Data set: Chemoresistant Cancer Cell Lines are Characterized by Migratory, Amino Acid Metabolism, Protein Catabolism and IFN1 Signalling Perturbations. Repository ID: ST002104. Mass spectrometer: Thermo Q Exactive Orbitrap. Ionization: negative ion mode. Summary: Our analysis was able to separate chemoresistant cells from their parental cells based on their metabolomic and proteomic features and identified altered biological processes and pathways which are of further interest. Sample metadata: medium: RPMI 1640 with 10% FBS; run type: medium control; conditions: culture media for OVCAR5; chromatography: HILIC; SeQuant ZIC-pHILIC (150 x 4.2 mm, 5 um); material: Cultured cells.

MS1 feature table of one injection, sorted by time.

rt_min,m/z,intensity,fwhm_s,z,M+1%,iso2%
9.01,404.7051,3.7e5,17,-,-,-
9.01,130.0507,2.9e5,20,-,-,-
9.01,327.1272,2.5e5,15,-,-,-
9.03,237.8386,4.6e5,16,-,-,-
9.04,98.9336,2.0e6,5,-,-,-
9.04,194.8337,3.1e5,19,-,-,-
9.06,216.7950,6.6e5,22,-,-,-
9.06,136.9279,2.2e5,28,-,-,-
9.07,143.9186,3.8e5,15,-,-,-
9.09,214.7976,1.1e6,22,-,-,-
9.09,159.8866,7.4e5,19,-,-,-
9.09,161.8844,5.4e5,21,-,-,-
9.09,116.0715,3.0e5,45,-,-,-
9.09,168.0498,2.8e5,91,-,-,-
9.09,290.0128,2.8e5,19,-,-,-
9.10,232.8512,8.5e5,21,-,-,-
9.10,141.9205,7.9e5,16,-,-,-
9.10,230.8531,7.7e5,24,-,-,-
9.10,303.7302,6.5e5,28,-,-,-
9.10,305.7281,5.0e5,25,-,-,-
9.10,196.8317,4.5e5,19,-,-,-
9.10,301.7323,3.4e5,25,-,-,-
9.10,392.6629,3.2e5,18,-,-,-
9.10,292.8009,2.8e5,31,-,-,-
9.10,296.7278,2.5e5,34,-,-,-
9.10,294.8099,2.5e5,10,-,-,-
9.10,321.6958,2.0e5,31,-,-,-
9.10,483.5943,1.9e5,11,-,-,-
9.12,98.9336,2.2e6,11,-,-,-
9.12,100.9854,8.6e5,67,-,-,-
9.12,176.8674,6.3e5,21,-,-,-
9.12,324.1100,3.6e5,19,-,-,-
9.12,294.7297,3.4e5,19,-,-,-
9.12,307.7256,2.2e5,23,-,-,-
9.12,118.9333,2.1e5,26,-,-,-
9.13,212.7998,7.3e5,19,-,-,-
9.13,205.8520,5.7e5,176,-,-,-
9.13,250.8167,4.6e5,21,-,-,-
9.13,294.7993,4.2e5,43,-,-,-
9.13,203.8082,3.2e5,8,-,-,-
9.13,294.8186,2.4e5,8,-,-,-
9.13,218.7928,2.1e5,15,-,-,-
9.15,130.0143,4.6e5,16,-,-,-
9.15,288.1563,2.7e5,31,-,-,-
9.15,169.0617,2.0e5,26,-,-,-
9.16,394.6604,3.0e5,22,-,-,-
9.16,119.9513,2.0e5,28,-,-,-
9.19,323.1066,1.9e6,20,-,-,-
9.19,433.1396,2.7e5,11,-,-,-
9.21,185.1053,7.6e5,29,-,-,-
9.21,162.0406,2.9e5,16,-,-,-
9.22,216.0873,8.7e5,25,-,-,-
9.22,205.7996,4.2e5,19,-,-,-
9.22,203.8024,3.5e5,7,-,-,-
9.22,271.9159,2.2e5,16,-,-,-
9.24,618.3528,1.1e6,17,1,40,-
9.25,563.3108,1.4e6,17,1,39,-
9.25,144.9752,4.3e5,55,-,-,-
9.25,309.8460,3.8e5,14,-,-,-
9.25,231.9763,2.9e5,12,-,-,-
9.25,494.5929,2.4e5,15,-,-,-
9.27,142.0507,9.4e5,17,-,-,-
9.27,110.9754,8.9e5,15,-,-,-
9.27,211.9473,6.3e5,12,-,-,-
9.27,789.4785,2.8e5,13,-,-,-
9.27,292.7328,2.5e5,25,-,-,-
9.27,291.9150,2.2e5,12,-,-,-
9.28,292.1400,2.2e6,23,-,-,-
9.28,185.6071,2.5e5,27,-,-,-
9.28,302.8782,2.4e5,12,-,-,-
9.28,190.0366,2.4e5,15,-,-,-
9.28,192.9871,1.9e5,14,-,-,-
9.30,300.8801,3.8e5,14,-,-,-
9.30,289.0303,3.8e5,10,-,-,-
9.30,159.0660,2.7e5,9,-,-,-
9.30,389.8123,2.5e5,8,-,-,-
9.32,89.0242,2.3e6,5,-,-,-
9.32,193.9818,1.6e6,14,-,-,-
9.32,287.0317,8.1e5,10,-,-,-
9.32,487.3050,4.2e5,8,-,-,-
9.32,289.9169,3.3e5,6,-,-,-
9.32,311.8434,2.8e5,13,-,-,-
9.32,307.8482,2.2e5,14,-,-,-
9.32,172.0975,2.0e5,20,-,-,-
9.33,372.2212,8.2e5,46,-,-,-
9.33,209.9495,6.9e5,12,-,-,-
9.33,200.9839,6.9e5,9,-,-,-
9.33,202.9822,3.6e5,11,-,-,-
9.33,298.8822,2.8e5,11,-,-,-
9.33,453.3337,2.2e5,16,-,-,-
9.33,298.1896,2.1e5,11,-,-,-
9.33,376.7293,1.9e5,10,-,-,-
9.35,293.1431,4.0e5,18,-,-,-
9.36,147.0661,3.1e5,17,-,-,-
9.36,294.7096,2.6e5,18,-,-,-
9.36,280.9166,2.1e5,16,-,-,-
9.38,407.6560,2.7e5,7,-,-,-
9.38,294.7824,2.1e5,9,-,-,-
9.39,303.0158,2.7e5,15,-,-,-
9.41,235.0720,4.2e5,15,-,-,-
